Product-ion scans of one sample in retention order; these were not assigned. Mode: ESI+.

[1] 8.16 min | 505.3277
97.068 / 4
121.066 / 7
363.184 / 4
407.205 / 10
451.235 / 10
452.235 / 6
502.326 / 5
502.372 / 4
503.339 / 6
505.327 / 100

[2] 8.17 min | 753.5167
123.043 / 3
137.058 / 2
177.089 / 1
181.083 / 2
197.079 / 2
209.082 / 2
267.123 / 1
750.539 / 1
751.521 / 2
753.520 / 100

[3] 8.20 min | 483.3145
121.065 / 14
123.042 / 21
179.107 / 11
195.100 / 18
197.081 / 13
209.081 / 12
407.206 / 15
480.811 / 12
481.366 / 13
483.315 / 100

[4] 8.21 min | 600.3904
121.065 / 5
123.042 / 4
137.058 / 4
165.093 / 4
209.082 / 5
233.192 / 5
407.207 / 7
451.232 / 5
597.380 / 6
600.388 / 100

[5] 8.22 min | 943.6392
133.090 / 1
137.059 / 1
165.092 / 1
209.080 / 1
237.110 / 1
277.218 / 2
309.280 / 3
311.153 / 1
940.690 / 1
943.642 / 100

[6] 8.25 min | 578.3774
137.058 / 4
165.091 / 3
233.191 / 4
337.107 / 5
363.181 / 4
407.207 / 4
451.232 / 5
495.257 / 5
575.378 / 3
578.376 / 100

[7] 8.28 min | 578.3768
121.064 / 5
123.044 / 9
283.267 / 8
337.105 / 7
407.209 / 8
451.230 / 8
495.264 / 5
575.420 / 8
576.428 / 8
578.377 / 100

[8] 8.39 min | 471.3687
95.086 / 5
123.042 / 8
195.095 / 5
197.078 / 5
209.081 / 6
251.049 / 11
255.121 / 5
267.119 / 5
363.171 / 8
471.370 / 100

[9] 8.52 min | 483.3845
121.103 / 6
123.044 / 10
137.059 / 6
179.070 / 6
181.085 / 9
209.081 / 14
223.094 / 7
237.111 / 8
481.365 / 31
483.385 / 100

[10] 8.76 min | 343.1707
105.035 / 100
106.037 / 6
123.043 / 6
123.083 / 6
125.021 / 6
163.076 / 57
164.079 / 6
181.085 / 8
183.064 / 7
209.080 / 12

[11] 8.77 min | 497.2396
123.042 / 100
165.053 / 30
179.106 / 32
193.086 / 47
195.100 / 36
209.080 / 42
223.094 / 37
237.109 / 33
459.324 / 43
495.342 / 75

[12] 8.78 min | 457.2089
95.087 / 58
123.043 / 94
123.081 / 67
137.059 / 100
137.097 / 52
183.065 / 58
197.078 / 83
209.079 / 86
255.123 / 88
269.138 / 63

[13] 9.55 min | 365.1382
111.080 / 8
121.063 / 17
123.042 / 9
193.081 / 10
199.967 / 10
237.109 / 11
284.295 / 29
285.305 / 9
363.176 / 12
365.136 / 100

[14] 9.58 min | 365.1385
109.102 / 11
123.041 / 14
193.084 / 17
199.967 / 11
223.095 / 11
237.111 / 12
284.296 / 85
285.300 / 23
363.178 / 11
365.137 / 100

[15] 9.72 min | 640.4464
123.042 / 5
137.057 / 4
181.084 / 4
209.079 / 4
223.094 / 3
237.111 / 4
264.269 / 5
265.273 / 4
295.152 / 3
640.447 / 100

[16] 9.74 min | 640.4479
123.042 / 9
137.058 / 6
173.153 / 4
181.085 / 6
195.100 / 4
237.112 / 5
264.270 / 9
265.273 / 6
365.139 / 4
640.447 / 100

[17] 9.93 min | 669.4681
123.041 / 5
123.081 / 3
137.057 / 4
173.154 / 5
181.083 / 3
197.078 / 3
237.108 / 4
255.122 / 4
329.155 / 3
669.468 / 100

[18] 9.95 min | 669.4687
115.112 / 3
123.043 / 9
123.083 / 3
137.057 / 6
181.084 / 5
223.093 / 4
255.120 / 3
329.157 / 3
365.140 / 3
669.467 / 100

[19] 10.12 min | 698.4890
115.112 / 4
123.042 / 6
137.057 / 3
173.155 / 3
179.069 / 2
181.083 / 3
195.099 / 5
209.077 / 3
255.121 / 2
698.489 / 100

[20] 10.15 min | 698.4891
123.042 / 9
137.057 / 3
173.154 / 5
181.085 / 4
195.097 / 3
197.078 / 4
209.078 / 5
223.095 / 3
255.121 / 4
698.489 / 100

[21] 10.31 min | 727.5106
115.113 / 3
123.042 / 4
123.081 / 2
164.080 / 2
173.153 / 7
181.085 / 2
195.098 / 4
209.078 / 2
371.246 / 2
727.509 / 100

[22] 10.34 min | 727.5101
115.113 / 3
123.042 / 5
137.059 / 4
173.154 / 5
181.083 / 2
195.099 / 4
197.081 / 3
264.271 / 3
329.157 / 2
727.511 / 100

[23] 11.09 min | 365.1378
121.064 / 16
123.044 / 13
179.071 / 18
181.086 / 16
193.084 / 16
209.080 / 17
223.094 / 12
251.125 / 12
307.149 / 18
365.137 / 100

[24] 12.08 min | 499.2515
123.041 / 100
137.057 / 34
179.069 / 25
181.083 / 60
193.084 / 31
223.092 / 23
237.107 / 29
239.126 / 24
253.105 / 25
255.120 / 34

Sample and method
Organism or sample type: Homo sapiens
MS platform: maXis
Study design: Preterm infants born to mothers with or without a history of asthma were followed in the NICU. Stool (FS) and breast milk feed (BMS) samples were profiled by untargeted LC-MS/MS to compare metabolomes between maternal asthma and control groups over the first weeks of life.
Sample: material: infant stool; clinical group: preterm infant; method: C18 RP-UHPLC, positive mode, Bruker maXis
Study: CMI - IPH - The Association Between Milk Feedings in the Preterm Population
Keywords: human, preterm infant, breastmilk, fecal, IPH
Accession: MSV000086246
